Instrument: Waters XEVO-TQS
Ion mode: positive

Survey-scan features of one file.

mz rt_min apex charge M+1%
528.076 11.38 7.6e6 - -
460.415 11.43 8.3e6 - -
488.389 11.48 7.8e6 - -
754.538 11.48 7.7e6 - -
496.006 11.48 7.5e6 - -
584.469 11.53 9.9e6 - -
539.790 11.53 7.8e6 - -
488.325 11.53 7.5e6 - -
445.693 11.53 6.6e6 - -
562.065 11.59 8.6e6 - -
496.070 11.59 7.2e6 - -
628.251 11.64 8.0e6 - -
628.507 11.69 8.0e6 - -
496.582 11.69 7.1e6 - -
798.639 11.69 7.0e6 - -
540.622 11.75 9.1e6 - -
628.571 11.75 7.6e6 - -
606.232 11.80 1.0e7 - -
562.513 11.80 8.5e6 - -
570.323 11.80 8.0e6 - -
517.962 11.85 7.2e6 - -
334.820 11.85 7.2e6 - -
528.524 11.90 9.2e6 - -
606.488 11.90 8.2e6 - -
518.090 11.90 7.1e6 - -
528.332 11.96 9.3e6 - -
473.922 12.01 8.7e6 - -
460.543 12.01 8.5e6 - -
684.066 12.01 7.9e6 - -
797.935 12.01 7.9e6 - -
496.518 12.06 9.6e6 - -
540.878 12.06 8.3e6 - -
711.334 12.06 8.1e6 - -
606.040 12.06 7.3e6 - -
430.073 12.11 6.9e6 - -
359.594 12.11 6.6e6 - -
583.893 12.17 9.7e6 - -
622.682 12.22 9.0e6 - -
528.396 12.22 8.6e6 - -
430.265 12.22 7.6e6 - -
